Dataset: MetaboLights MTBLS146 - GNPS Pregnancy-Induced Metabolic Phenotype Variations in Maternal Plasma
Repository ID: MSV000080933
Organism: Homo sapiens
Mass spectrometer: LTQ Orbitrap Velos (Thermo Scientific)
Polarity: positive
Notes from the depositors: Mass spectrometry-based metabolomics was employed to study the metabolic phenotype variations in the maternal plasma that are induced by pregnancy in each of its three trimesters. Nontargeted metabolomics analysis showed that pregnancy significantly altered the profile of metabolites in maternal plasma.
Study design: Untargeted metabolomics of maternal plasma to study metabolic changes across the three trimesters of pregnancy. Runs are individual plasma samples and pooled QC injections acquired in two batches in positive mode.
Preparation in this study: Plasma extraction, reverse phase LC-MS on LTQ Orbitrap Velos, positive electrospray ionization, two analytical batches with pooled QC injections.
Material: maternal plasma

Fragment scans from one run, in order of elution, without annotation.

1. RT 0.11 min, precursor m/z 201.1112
abundant, 30-100% | 129.0616, 183.0698
less abundant, 5-30% | 111.1412, 169.0070, 147.0347, 173.1099
low abundance, 0-5% | 155.0038, 101.1210, 153.0830, 157.0638, 165.1663, 141.0680, 183.9151, 186.9025

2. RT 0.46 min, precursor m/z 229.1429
abundant, 30-100% | 211.1424, 147.1095, 129.1030
less abundant, 5-30% | 193.1373, 111.1415
low abundance, 0-5% | 141.1781, 197.0548, 185.1571, 183.0791, 201.1234

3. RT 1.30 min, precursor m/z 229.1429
abundant, 30-100% | 211.1645, 147.0888, 129.1024
less abundant, 5-30% | 193.1468, 111.0976
low abundance, 0-5% | 183.1062, 197.0528, 201.1049, 185.0389

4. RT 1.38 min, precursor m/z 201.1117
abundant, 30-100% | 129.0783, 183.0900
less abundant, 5-30% | 111.0601, 169.0034, 147.0465
low abundance, 0-5% | 172.9965, 101.0664, 154.9968, 165.1164, 153.0741, 187.0128, 156.9866, 159.1121

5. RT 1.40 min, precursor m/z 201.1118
abundant, 30-100% | 129.1090, 183.1195
less abundant, 5-30% | 111.1305, 169.0626, 147.1104
low abundance, 0-5% | 101.1276, 173.0858, 155.0834, 157.0611, 165.1084, 159.2097, 153.1755, 171.1032, 145.1566

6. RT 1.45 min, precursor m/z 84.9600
abundant, 30-100% | 57.1339, 67.0370
less abundant, 5-30% | 69.0087, 55.0628
low abundance, 0-5% | 71.3221

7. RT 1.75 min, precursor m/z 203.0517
abundant, 30-100% | 143.0135
less abundant, 5-30% | 83.0233, 185.0742, 81.0025
low abundance, 0-5% | 113.1535, 135.0845, 112.0850, 175.1376, 133.1114, 161.1483, 129.1369

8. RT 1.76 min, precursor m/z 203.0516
abundant, 30-100% | 143.0730
less abundant, 5-30% | 185.0491, 113.1190, 82.9558
low abundance, 0-5% | 159.1142, 99.0076

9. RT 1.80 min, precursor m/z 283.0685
abundant, 30-100% | 239.0759, 152.9851
less abundant, 5-30% | 214.8544, 217.1081, 219.1391, 224.9388, 247.0273, 244.9283, 223.0058, 251.2170, 240.0516
low abundance, 0-5% | 165.0598, 141.0844, 265.1996

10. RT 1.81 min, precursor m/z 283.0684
abundant, 30-100% | 239.0648, 152.9632
less abundant, 5-30% | 219.1393, 217.1161, 224.8123, 214.9238, 222.9969, 244.9449, 240.0015, 141.0088
low abundance, 0-5% | 246.9187, 265.2150, 164.9727, 207.0953

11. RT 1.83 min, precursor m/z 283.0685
abundant, 30-100% | 239.0982, 153.0110
less abundant, 5-30% | 217.1414, 214.8155, 246.9236, 224.9503, 223.0675, 245.0435, 219.2107, 240.1562
low abundance, 0-5% | 157.1034, 165.1345, 265.2748, 141.0565

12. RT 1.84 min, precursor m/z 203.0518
abundant, 30-100% | 143.0237
less abundant, 5-30% | 185.0580, 113.0177
low abundance, 0-5% | 160.1613, 146.1567, 83.0022

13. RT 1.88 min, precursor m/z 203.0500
abundant, 30-100% | 143.1364, 185.1768
less abundant, 5-30% | 159.0521, 188.1324, 113.0872
low abundance, 0-5% | 135.0946, 83.0628

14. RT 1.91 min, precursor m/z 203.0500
abundant, 30-100% | 143.1235, 185.0908, 158.0965
less abundant, 5-30% | 160.1890, 135.1772
low abundance, 0-5% | 134.0830, 159.1086, 165.0511, 173.0876, 175.0173, 102.1397, 167.1062

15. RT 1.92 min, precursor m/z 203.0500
abundant, 30-100% | 172.1201, 158.1777, 88.1052
less abundant, 5-30% | 133.1646, 185.1263, 143.0518
low abundance, 0-5% | 142.1211, 83.1020, 159.1917, 140.0384, 113.1103

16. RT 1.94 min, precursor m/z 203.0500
abundant, 30-100% | 172.1069, 158.1391, 116.1144
less abundant, 5-30% | 115.1338, 185.1056, 143.1507
low abundance, 0-5% | 159.0588, 186.1302, 144.1818, 175.1986, 171.1976, 146.0975

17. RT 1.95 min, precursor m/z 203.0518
abundant, 30-100% | 172.1284, 158.0950, 116.0548, 133.0929
less abundant, 5-30% | 185.1117, 100.0582, 143.0526, 125.1683, 186.1177
low abundance, 0-5% | 159.1257, 113.1089, 83.0350, 72.0958, 175.1456

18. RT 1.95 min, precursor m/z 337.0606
abundant, 30-100% | 203.0661, 247.0782, 203.9901, 217.0698, 279.1238
less abundant, 5-30% | 175.0582, 233.0519, 291.0746, 221.0726, 293.1024, 132.0373, 275.1068, 138.0777
low abundance, 0-5% | 178.0154

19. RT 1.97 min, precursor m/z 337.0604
abundant, 30-100% | 203.1108, 247.1540, 204.0519, 217.1217, 279.1616
less abundant, 5-30% | 175.1224, 233.1140, 291.1448, 221.1468, 293.1528, 132.0733, 138.1006, 275.1400, 146.1509

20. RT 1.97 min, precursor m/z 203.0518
abundant, 30-100% | 172.0940, 158.1520, 116.0815, 185.2205, 133.1454, 143.0820
less abundant, 5-30% | 125.1549, 126.0848, 186.1466
low abundance, 0-5% | 113.0952, 83.0794, 188.1023, 157.1964, 175.2232

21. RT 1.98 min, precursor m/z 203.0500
abundant, 30-100% | 172.0630, 158.1107, 185.0951, 143.0760, 116.0760
less abundant, 5-30% | 88.1074, 133.0905, 126.1240, 115.1240, 174.9469, 144.1760
low abundance, 0-5% | 160.1585, 159.1842, 113.1192

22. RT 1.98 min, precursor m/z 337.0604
abundant, 30-100% | 203.0738, 247.1076, 204.0340, 217.0556, 279.1257
less abundant, 5-30% | 175.0690, 233.0840, 291.0948, 293.1422, 221.0799, 132.0551, 138.0865, 275.1190
low abundance, 0-5% | 146.0169

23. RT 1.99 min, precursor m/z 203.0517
abundant, 30-100% | 185.0557, 143.1017, 172.1116, 158.1806, 125.1521
less abundant, 5-30% | 186.2255, 144.1769, 123.1077, 157.0326, 175.0195
low abundance, 0-5% | 130.1161, 159.0142, 188.0824, 114.1173

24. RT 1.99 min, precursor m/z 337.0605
abundant, 30-100% | 203.0790, 247.1194, 204.0232, 217.0829, 279.1308
less abundant, 5-30% | 175.0687, 233.0935, 291.1328, 221.0983, 293.1527, 132.0430, 275.1313, 138.1153, 146.0564

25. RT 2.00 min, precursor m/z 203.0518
abundant, 30-100% | 185.0821, 143.1642, 172.1697, 158.1517
less abundant, 5-30% | 116.0921, 133.1209, 100.0810, 186.1712, 175.1334, 128.1461, 157.1003
low abundance, 0-5% | 159.0978, 146.1865, 74.0853

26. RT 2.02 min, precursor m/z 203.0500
abundant, 30-100% | 143.0875, 158.1653, 185.1270, 172.1602, 116.1568, 133.1418, 126.1619
less abundant, 5-30% | 113.0774, 175.0800, 130.0975, 188.0485, 186.1971
low abundance, 0-5% | 79.0290

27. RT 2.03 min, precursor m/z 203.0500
abundant, 30-100% | 143.0867, 185.0651, 158.1593, 172.1655, 100.0831
less abundant, 5-30% | 83.0379, 113.1179, 126.1275
low abundance, 0-5% | 97.1345, 150.1375, 81.0030, 156.9418, 130.1592

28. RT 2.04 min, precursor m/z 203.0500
abundant, 30-100% | 172.1309, 143.0769, 185.0240, 100.1382, 158.1609, 115.1409
less abundant, 5-30% | 159.1656, 113.1097, 133.1761, 156.9885, 120.0572
low abundance, 0-5% | 173.1085, 155.1150, 128.1135

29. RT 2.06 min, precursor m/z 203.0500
abundant, 30-100% | 143.0384, 185.1396, 172.1997
less abundant, 5-30% | 133.1400, 126.1295, 113.0158, 159.0089, 160.1873
low abundance, 0-5% | 69.9787, 118.0954, 150.1066, 130.1649, 90.1267, 177.1551

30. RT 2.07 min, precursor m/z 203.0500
abundant, 30-100% | 172.1163, 185.0450, 143.0703, 116.1389, 158.1626
less abundant, 5-30% | 133.1711, 175.0938, 100.0667, 186.1942, 194.1082, 159.1532, 113.0170, 143.8579, 172.7925

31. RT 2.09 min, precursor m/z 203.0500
abundant, 30-100% | 143.1503, 185.0256, 158.1937, 172.1725
less abundant, 5-30% | 83.0806, 186.0888, 133.1238, 159.0860, 188.0654, 72.0085
low abundance, 0-5% | 157.0507

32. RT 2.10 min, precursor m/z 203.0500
abundant, 30-100% | 142.9836, 172.1653, 185.1814, 116.1381
less abundant, 5-30% | 158.1015, 133.1158, 115.1460, 100.1187, 186.1293, 125.1254, 159.0506, 147.1945, 155.1161
low abundance, 0-5% | 126.1705

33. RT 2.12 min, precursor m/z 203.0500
abundant, 30-100% | 172.1577, 143.1214, 158.1433, 185.0938, 133.1600
less abundant, 5-30% | 116.1234, 186.1224, 113.1453, 70.0133, 150.1096, 146.0045, 159.0449
low abundance, 0-5% | 131.1469, 173.0499

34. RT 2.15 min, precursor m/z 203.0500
abundant, 30-100% | 185.0817, 172.1693
less abundant, 5-30% | 116.1575, 186.1567, 114.1161, 172.9603, 184.0605, 115.1554, 130.1551, 175.1746
low abundance, 0-5% | 83.0866, 159.1366, 161.1801

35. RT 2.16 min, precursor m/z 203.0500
abundant, 30-100% | 143.0277, 172.1025, 158.1247
less abundant, 5-30% | 133.1427, 116.1529, 185.0838, 186.1292, 159.2015, 126.0619, 71.0092, 130.1222, 157.1776
low abundance, 0-5% | 160.0277, 148.0826

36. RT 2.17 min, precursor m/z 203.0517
abundant, 30-100% | 184.9959, 172.1244, 143.0426, 116.1203, 158.1287
less abundant, 5-30% | 115.1268, 125.1156, 126.0467, 133.1647, 160.0837, 159.0209, 112.8653, 147.0785, 175.1165

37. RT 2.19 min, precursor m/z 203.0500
abundant, 30-100% | 143.1196, 185.1818, 116.1386, 172.2193, 133.1280, 158.1829
less abundant, 5-30% | 160.1006, 115.1474, 83.0314, 121.0291, 167.1802
low abundance, 0-5% | 188.0249, 159.1329, 131.0511

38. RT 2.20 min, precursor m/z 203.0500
abundant, 30-100% | 172.0787, 116.0570, 185.0746, 143.0855, 158.0834
less abundant, 5-30% | 126.1188, 125.1358, 175.0409, 133.1219, 70.0952, 83.0434, 131.0667
low abundance, 0-5% | 156.9594, 147.0825

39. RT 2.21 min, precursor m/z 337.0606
abundant, 30-100% | 203.1091, 247.1422, 204.0493, 217.1022, 279.1362
less abundant, 5-30% | 175.0941, 233.1033, 293.1703, 221.0730, 291.1389, 138.0927, 132.0300, 275.1564, 178.1245

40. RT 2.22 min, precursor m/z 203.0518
abundant, 30-100% | 172.0546, 143.1000, 158.1644, 185.0583, 116.1478, 115.1476, 175.2161, 100.0735
less abundant, 5-30% | 133.1699, 88.1240, 159.1289, 186.0891, 160.0625, 157.0942

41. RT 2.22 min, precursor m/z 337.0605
abundant, 30-100% | 203.1357, 247.1350, 204.0436, 217.1029, 279.1455
less abundant, 5-30% | 175.0968, 233.1161, 221.0980, 293.1758, 291.1013, 138.1017, 132.0532, 275.1649
low abundance, 0-5% | 146.0742

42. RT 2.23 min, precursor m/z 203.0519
abundant, 30-100% | 143.0335, 185.1317, 172.1063, 116.0958
less abundant, 5-30% | 133.1009, 125.1319, 115.1149, 126.1204, 175.1848, 188.0396, 100.0861, 186.1110, 113.1503
low abundance, 0-5% | 71.9597

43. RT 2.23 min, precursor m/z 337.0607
abundant, 30-100% | 203.0638, 247.0791, 204.0053, 217.0696, 279.1167
less abundant, 5-30% | 175.0526, 233.0712, 221.0555, 293.1151, 291.1102, 138.0844, 132.0201, 275.0916
low abundance, 0-5% | 146.0200

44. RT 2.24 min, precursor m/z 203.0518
abundant, 30-100% | 158.1513, 143.0662, 185.0149, 172.1290, 126.1237
less abundant, 5-30% | 115.0982, 175.0519, 160.1120, 186.1147, 159.1198, 157.0887, 125.1620
low abundance, 0-5% | 161.1097, 71.9747

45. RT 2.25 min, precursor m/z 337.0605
abundant, 30-100% | 203.1138, 247.1173, 204.0451, 217.0945, 279.1244
less abundant, 5-30% | 175.1019, 233.1145, 221.0950, 293.1570, 291.1379, 132.0693, 138.1126, 275.1441, 146.0757

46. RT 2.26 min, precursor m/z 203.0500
abundant, 30-100% | 143.1072, 185.0526, 158.0425, 172.1566, 116.1586, 100.1329, 175.1653, 133.1563
less abundant, 5-30% | 188.1299, 150.0276, 158.9294, 186.0497, 131.0746, 173.1335

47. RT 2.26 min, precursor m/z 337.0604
abundant, 30-100% | 203.0681, 247.0987, 204.0150, 217.0633, 279.1124
less abundant, 5-30% | 175.0457, 233.0652, 221.0747, 293.1036, 291.0895, 132.0035, 138.0611, 275.0805, 146.0240

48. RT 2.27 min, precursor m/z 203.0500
abundant, 30-100% | 172.1096, 143.1487, 185.1503, 116.1507, 158.1970, 133.0943
less abundant, 5-30% | 159.0927, 186.2279, 175.1595, 147.0454, 82.9200, 157.1310
low abundance, 0-5% | 171.0810, 113.1255

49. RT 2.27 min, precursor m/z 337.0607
abundant, 30-100% | 203.0694, 247.0880, 203.9823, 217.0518, 279.1163
less abundant, 5-30% | 175.0347, 233.0814, 221.0762, 293.1194, 291.0670, 131.9959, 138.0377, 275.1108
low abundance, 0-5% | 146.0455

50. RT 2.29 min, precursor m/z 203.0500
abundant, 30-100% | 172.1563, 185.1143, 143.0810, 158.1380, 133.1707
less abundant, 5-30% | 116.0362, 100.1292, 130.1342, 175.1496, 160.0370, 125.0986, 149.1931, 159.0372, 126.1294

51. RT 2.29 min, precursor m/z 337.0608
abundant, 30-100% | 203.0805, 247.1292, 204.0291, 217.1089, 279.1290
less abundant, 5-30% | 175.0816, 233.1033, 221.0796, 293.1652, 291.1197, 132.0272, 138.0997, 275.1113
low abundance, 0-5% | 146.1320

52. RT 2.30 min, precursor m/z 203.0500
abundant, 30-100% | 172.0626, 185.2078, 143.1185, 125.1382
less abundant, 5-30% | 160.1942, 147.0877, 173.0371, 126.1200, 175.1670, 150.1946, 159.1582, 132.0972
low abundance, 0-5% | 156.1771, 114.0146

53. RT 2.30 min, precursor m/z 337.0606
abundant, 30-100% | 203.1351, 247.1515, 204.0444, 279.1670, 217.1008
less abundant, 5-30% | 175.0832, 233.1202, 293.1976, 221.1284, 291.1285, 132.0721, 138.1041, 275.1256
low abundance, 0-5% | 146.0731

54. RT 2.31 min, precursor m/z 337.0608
abundant, 30-100% | 203.0703, 247.1295, 204.0242, 217.0899, 279.1351
less abundant, 5-30% | 175.0622, 233.0876, 221.0850, 293.1569, 291.1153, 132.0525, 275.1424, 138.0891
low abundance, 0-5% | 146.0817

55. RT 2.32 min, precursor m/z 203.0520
abundant, 30-100% | 185.1629, 115.9742, 172.1159, 158.1348, 143.1218, 175.0684
less abundant, 5-30% | 126.1487, 160.1057, 159.1606, 146.0568, 188.2321
low abundance, 0-5% | 171.1555, 145.0215, 131.1299

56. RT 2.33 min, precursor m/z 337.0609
abundant, 30-100% | 203.0986, 247.0991, 204.0189, 217.0733, 279.1306
less abundant, 5-30% | 175.0620, 233.0741, 293.1360, 221.0933, 291.0963, 132.0349, 138.0622, 275.1486
low abundance, 0-5% | 146.0834

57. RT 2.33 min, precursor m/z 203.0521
abundant, 30-100% | 100.1396, 185.0932, 158.0939, 172.1961, 143.0936, 116.1236, 175.0966, 115.1560
less abundant, 5-30% | 160.2084, 158.9673, 125.1300, 161.0807, 171.2049, 186.2143

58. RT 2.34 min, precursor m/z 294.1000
abundant, 30-100% | 160.0534, 161.0267
less abundant, 5-30% | 132.0590, 248.1140, 133.0527, 247.1166

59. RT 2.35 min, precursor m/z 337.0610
abundant, 30-100% | 203.0686, 247.0953, 204.0120, 217.0624, 279.0988
less abundant, 5-30% | 175.0603, 233.0812, 221.0577, 293.1332, 291.1000, 132.0280, 138.0726, 275.0898, 146.0464

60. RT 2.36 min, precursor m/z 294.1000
abundant, 30-100% | 160.0799, 161.0500
less abundant, 5-30% | 132.0794, 248.1275, 133.0900, 247.1039

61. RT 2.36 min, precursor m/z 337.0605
abundant, 30-100% | 203.1001, 247.1176, 204.0308, 217.0959, 279.1509
less abundant, 5-30% | 175.0824, 233.0953, 291.1360, 293.1666, 221.0914, 132.0518, 275.1454, 138.1064
low abundance, 0-5% | 178.0073

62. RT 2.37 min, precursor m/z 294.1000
abundant, 30-100% | 160.1065, 161.0890
less abundant, 5-30% | 132.1151, 248.1780, 133.1231, 247.1667

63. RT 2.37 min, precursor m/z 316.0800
abundant, 30-100% | 239.1432, 256.2449, 138.1643, 271.1561
less abundant, 5-30% | 211.1492, 253.1883, 154.1430, 195.1264, 156.1849, 225.1616, 181.2096, 258.1131, 163.2087, 213.1557

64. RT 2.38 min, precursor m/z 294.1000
abundant, 30-100% | 160.0746, 161.0547
less abundant, 5-30% | 132.0676, 248.1276, 133.0845, 247.1311

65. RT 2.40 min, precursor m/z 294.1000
abundant, 30-100% | 160.0674, 161.0451
less abundant, 5-30% | 132.0886, 248.1276, 247.0974, 133.0546

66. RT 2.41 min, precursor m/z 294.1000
abundant, 30-100% | 160.0536, 161.0325
less abundant, 5-30% | 132.1027, 248.1344, 133.1106, 247.1172

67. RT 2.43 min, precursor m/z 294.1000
abundant, 30-100% | 160.0376, 161.0479
less abundant, 5-30% | 132.0702, 248.1175, 133.0747, 247.1309

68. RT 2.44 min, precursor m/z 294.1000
abundant, 30-100% | 160.0504, 161.0638
less abundant, 5-30% | 132.0945, 247.1594, 248.1424, 133.0758

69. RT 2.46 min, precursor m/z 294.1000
abundant, 30-100% | 160.1042, 161.0931
less abundant, 5-30% | 132.1251, 248.1993, 247.1913, 133.1356

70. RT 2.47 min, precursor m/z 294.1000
abundant, 30-100% | 160.1265, 161.0938
less abundant, 5-30% | 132.1337, 248.1652, 133.1360, 247.1704

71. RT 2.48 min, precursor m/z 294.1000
abundant, 30-100% | 160.0539, 161.0513
less abundant, 5-30% | 132.0749, 133.0793, 248.1066, 247.1070

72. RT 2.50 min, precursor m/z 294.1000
abundant, 30-100% | 160.0423, 161.0722
less abundant, 5-30% | 132.0879, 133.0915, 248.1110, 247.0883

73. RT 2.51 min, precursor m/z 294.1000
abundant, 30-100% | 160.0528, 161.0410
less abundant, 5-30% | 132.0739, 133.0583, 248.1291, 247.1379

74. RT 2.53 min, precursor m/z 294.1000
abundant, 30-100% | 160.0525, 161.0488
less abundant, 5-30% | 132.0666, 248.1363, 133.0609, 247.1222

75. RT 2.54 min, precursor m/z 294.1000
abundant, 30-100% | 160.0910, 161.0510
less abundant, 5-30% | 132.0785, 248.1431, 133.0898, 247.1356

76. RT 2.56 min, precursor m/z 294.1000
abundant, 30-100% | 160.1139, 161.0777
less abundant, 5-30% | 132.1040, 248.1391, 133.0950, 247.1718

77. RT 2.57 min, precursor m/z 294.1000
abundant, 30-100% | 160.0807, 161.0828
less abundant, 5-30% | 132.1149, 248.1548, 133.0865, 247.1094

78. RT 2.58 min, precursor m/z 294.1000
abundant, 30-100% | 160.1223, 161.0950
less abundant, 5-30% | 132.1529, 248.1181, 133.1152, 247.1700

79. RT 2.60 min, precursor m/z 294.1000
abundant, 30-100% | 160.0941, 161.0976
less abundant, 5-30% | 132.1283, 248.1913, 133.1216, 247.1670

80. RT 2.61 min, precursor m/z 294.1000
abundant, 30-100% | 160.0582, 161.0368
less abundant, 5-30% | 132.0645, 248.1162, 133.0703, 247.1121

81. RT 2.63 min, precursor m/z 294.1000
abundant, 30-100% | 160.1065, 161.0836
less abundant, 5-30% | 132.1090, 248.1702, 133.0923, 247.1404

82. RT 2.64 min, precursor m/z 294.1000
abundant, 30-100% | 160.0579, 161.0546
less abundant, 5-30% | 132.0948, 248.1312, 133.0900, 247.1648
low abundance, 0-5% | 134.0414

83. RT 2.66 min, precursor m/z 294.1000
abundant, 30-100% | 160.0690, 161.0555
less abundant, 5-30% | 132.0847, 248.1197, 133.0848, 247.0888

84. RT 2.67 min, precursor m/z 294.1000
abundant, 30-100% | 160.0804, 161.0645
less abundant, 5-30% | 132.0896, 248.1235, 133.0651, 247.1171

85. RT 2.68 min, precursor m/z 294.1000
abundant, 30-100% | 160.0849, 161.0772
less abundant, 5-30% | 132.1191, 248.1591, 133.1066, 247.1553

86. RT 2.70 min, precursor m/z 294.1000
abundant, 30-100% | 160.0630, 161.0595
less abundant, 5-30% | 132.1107, 248.1474, 133.1089, 247.1380

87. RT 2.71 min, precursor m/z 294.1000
abundant, 30-100% | 160.1230, 161.0858
less abundant, 5-30% | 132.1232, 248.1609, 133.1040, 247.1826

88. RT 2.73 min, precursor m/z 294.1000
abundant, 30-100% | 160.0623, 161.0652
less abundant, 5-30% | 132.0663, 248.1315, 247.1556, 133.0783

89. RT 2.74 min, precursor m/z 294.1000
abundant, 30-100% | 160.0906, 161.0789
less abundant, 5-30% | 132.1197, 248.1548, 133.1429, 247.1791

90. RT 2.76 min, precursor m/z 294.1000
abundant, 30-100% | 160.0695, 161.0736
less abundant, 5-30% | 132.0864, 248.1044, 133.0995, 247.1318

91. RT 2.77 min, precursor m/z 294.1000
abundant, 30-100% | 160.0681, 161.0533
less abundant, 5-30% | 132.1018, 248.2194, 133.0964, 247.1142
